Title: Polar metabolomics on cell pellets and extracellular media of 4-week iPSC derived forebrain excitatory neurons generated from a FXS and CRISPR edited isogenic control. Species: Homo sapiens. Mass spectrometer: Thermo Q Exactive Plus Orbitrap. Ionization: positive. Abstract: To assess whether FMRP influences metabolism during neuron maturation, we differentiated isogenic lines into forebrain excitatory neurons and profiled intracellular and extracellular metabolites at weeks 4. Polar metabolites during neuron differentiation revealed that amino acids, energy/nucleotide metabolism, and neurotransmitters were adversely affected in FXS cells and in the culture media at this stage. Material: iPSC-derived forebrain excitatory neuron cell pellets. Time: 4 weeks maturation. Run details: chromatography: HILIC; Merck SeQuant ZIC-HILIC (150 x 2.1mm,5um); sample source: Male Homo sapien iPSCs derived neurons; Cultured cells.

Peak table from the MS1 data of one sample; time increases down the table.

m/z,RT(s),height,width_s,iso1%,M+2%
170.081,900,4.3e4,48,-,-
209.138,900,4.2e4,23,-,-
200.128,902,4.8e4,164,-,-
133.101,902,4.4e4,108,-,-
398.265,902,4.2e4,9,-,-
195.113,902,4.1e4,7,-,-
201.160,903,6.1e4,154,-,-
105.070,903,3.4e4,16,-,-
113.104,903,3.2e4,19,-,-
165.071,905,7.6e4,144,-,-
215.158,905,5.4e4,217,-,-
88.073,905,4.9e4,26,-,-
114.105,905,4.8e4,13,-,-
135.117,905,4.6e4,83,-,-
209.165,905,4.4e4,35,-,-
297.242,905,4.2e4,48,-,-
144.982,906,8.8e5,106,6,-
214.253,906,4.1e4,15,-,-
216.123,906,4.1e4,39,-,-
143.118,906,3.6e4,51,-,-
251.200,906,3.4e4,20,-,-
186.149,908,4.9e4,93,-,-
183.113,908,4.6e4,55,-,-
117.091,908,4.3e4,58,-,-
180.138,908,4.1e4,20,-,-
234.149,908,3.8e4,33,-,-
182.081,908,3.6e4,15,-,-
332.279,908,3.2e4,25,-,-
196.126,909,4.3e4,51,-,-
311.269,909,4.1e4,28,-,-
229.236,909,3.8e4,20,-,-
144.982,910,8.6e5,25,6,-
197.092,910,4.7e4,26,-,-
133.086,910,4.4e4,68,-,-
144.077,910,4.3e4,55,-,-
303.921,910,3.5e4,13,-,-
118.087,912,8.2e5,35,-,-
212.085,912,4.5e4,140,-,-
200.165,912,4.0e4,47,-,-
115.076,912,3.6e4,15,-,-
185.117,912,3.3e4,25,-,-
145.170,913,3.8e4,17,-,-
173.117,913,3.4e4,16,-,-
215.103,913,3.1e4,10,-,-
106.052,913,2.9e4,26,-,-
221.017,915,6.7e4,162,-,-
168.066,915,4.4e4,51,-,-
160.116,915,4.0e4,80,-,-
200.201,915,3.9e4,12,-,-
142.142,915,3.8e4,15,-,-
103.132,915,3.3e4,31,-,-
373.321,916,3.5e4,17,-,-
220.170,916,3.4e4,19,-,-
179.092,916,2.9e4,12,-,-
149.096,918,4.1e4,68,-,-
122.060,918,3.9e4,31,-,-
134.073,919,4.1e4,19,-,-
268.893,919,3.4e4,12,-,-
85.085,921,4.2e4,32,-,-
258.243,921,3.3e4,13,-,-
198.001,922,5.7e4,109,-,-
211.097,922,5.3e4,15,-,-
193.122,922,4.3e4,15,-,-
358.233,922,3.8e4,32,-,-
216.123,922,3.8e4,12,-,-
212.106,922,3.7e4,19,-,-
136.112,922,3.3e4,13,-,-
105.074,922,3.1e4,13,-,-
139.018,924,7.1e5,208,-,-
280.984,924,6.9e4,188,-,-
241.180,924,4.8e4,39,-,-
209.190,924,4.6e4,17,-,-
126.103,924,4.3e4,13,-,-
132.150,924,4.2e4,19,-,-
217.191,924,4.0e4,12,-,-
141.091,924,3.9e4,15,-,-
213.148,924,3.7e4,12,-,-
195.113,924,3.3e4,13,-,-
141.051,925,1.2e5,196,-,-
161.999,925,4.2e4,67,-,-
159.076,925,3.5e4,28,-,-
149.014,925,3.3e4,12,-,-
179.990,925,3.1e4,13,-,-
186.961,926,8.1e4,304,-,-
234.149,926,4.3e4,10,-,-
206.190,926,3.2e4,13,-,-
188.942,926,3.2e4,16,-,-
351.937,928,5.6e4,118,-,-
219.989,928,5.1e4,134,-,-
108.056,928,3.6e4,19,-,-
199.170,928,3.6e4,12,-,-
159.162,929,6.9e4,52,-,-
160.965,929,4.0e4,13,-,-
227.164,929,3.2e4,9,-,-
203.956,931,6.7e4,175,-,-
99.100,931,4.9e4,74,-,-
159.100,931,4.8e4,61,-,-
454.870,932,4.6e4,26,-,-
107.086,932,4.5e4,32,-,-
438.841,932,4.3e4,9,-,-
123.067,932,3.5e4,15,-,-
258.243,932,3.2e4,10,-,-
103.076,932,3.0e4,7,-,-
127.123,934,5.3e4,83,-,-
167.093,934,4.5e4,55,-,-
353.207,934,4.1e4,12,-,-
274.994,935,4.8e4,61,-,-
139.075,935,4.3e4,32,-,-
132.089,935,4.0e4,10,-,-
332.279,935,3.8e4,19,-,-
197.017,937,7.9e4,135,-,-
358.233,937,4.0e4,9,-,-
256.984,937,3.5e4,13,-,-
255.195,937,3.3e4,12,-,-
222.149,937,3.1e4,9,-,-
135.117,938,4.2e4,15,-,-
146.165,940,1.7e5,71,-,-
197.129,940,4.8e4,205,-,-
136.112,940,4.1e4,12,-,-
209.138,940,3.7e4,10,-,-
110.097,941,1.5e5,70,-,-
137.107,941,5.0e4,128,-,-
133.076,941,5.0e4,49,-,-
87.100,941,4.7e4,23,-,-
206.104,941,4.7e4,61,-,-
297.242,941,4.5e4,28,-,-
142.142,941,4.4e4,19,-,-
139.098,941,4.2e4,12,-,-
226.180,941,4.1e4,17,-,-
214.253,941,3.6e4,17,-,-
398.265,941,3.5e4,31,-,-
123.092,942,5.7e4,125,-,-
115.051,942,5.2e4,70,-,-
200.237,942,4.8e4,73,-,-
216.123,942,4.6e4,19,-,-
123.081,942,4.3e4,13,-,-
179.092,942,3.8e4,15,-,-
285.200,942,3.4e4,13,-,-
74.061,944,8.7e5,205,-,-
374.903,944,1.3e5,100,-,-
126.078,944,5.0e4,29,-,-
168.113,944,4.8e4,22,-,-
232.170,944,4.6e4,71,-,-
209.165,944,4.1e4,22,-,-
127.062,944,4.1e4,23,-,-
264.150,944,4.0e4,28,-,-
260.072,944,3.7e4,9,-,-
252.159,944,3.7e4,19,-,-
285.181,944,3.4e4,19,-,-
185.184,944,3.4e4,19,-,-
88.073,945,5.0e4,13,-,-
240.143,945,4.2e4,49,-,-
113.104,945,3.5e4,19,-,-
190.144,945,3.4e4,12,-,-
186.113,947,6.7e4,249,-,-
213.094,947,3.6e4,93,-,-
297.960,948,9.5e4,160,-,-
284.206,948,4.2e4,10,-,-
143.118,948,4.0e4,31,-,-
185.117,948,3.9e4,33,-,-
75.064,948,3.3e4,10,-,-
123.067,950,5.0e4,23,-,-
601.286,950,4.5e4,39,-,-
99.067,950,3.4e4,16,-,-
219.983,951,5.8e4,99,-,-
211.097,951,5.0e4,23,-,-
234.149,951,4.1e4,12,-,-
182.081,951,3.7e4,19,-,-
206.154,951,3.3e4,12,-,-
157.989,951,3.0e4,12,-,-
83.050,953,4.0e4,41,-,-
373.321,953,3.4e4,17,-,-
192.102,953,3.4e4,23,-,-
268.104,954,5.1e4,65,-,-
71.069,954,4.0e4,54,-,-
142.142,954,4.0e4,7,-,-
159.077,954,4.0e4,19,-,-
211.108,954,3.9e4,73,-,-
173.117,954,3.6e4,15,-,-
180.138,956,4.8e4,23,-,-
200.201,956,3.4e4,26,-,-
183.102,957,3.5e4,23,-,-
135.081,958,4.3e4,77,-,-
242.914,958,3.8e4,17,-,-
120.973,960,2.2e5,183,-,-
188.942,960,6.2e4,41,-,-
160.965,960,6.0e4,35,-,-
452.881,960,5.7e4,115,-,-
213.149,960,3.9e4,12,-,-
219.989,960,3.7e4,10,-,-
266.080,960,3.4e4,19,-,-
119.040,961,5.9e4,106,-,-
212.033,961,4.3e4,20,-,-
179.092,961,3.4e4,23,-,-
186.944,963,3.5e5,64,-,-
244.902,963,7.8e4,52,-,-
187.144,963,4.2e4,26,-,-
216.123,963,4.0e4,19,-,-
140.959,963,3.6e4,13,-,-
164.930,964,4.5e5,201,-,-
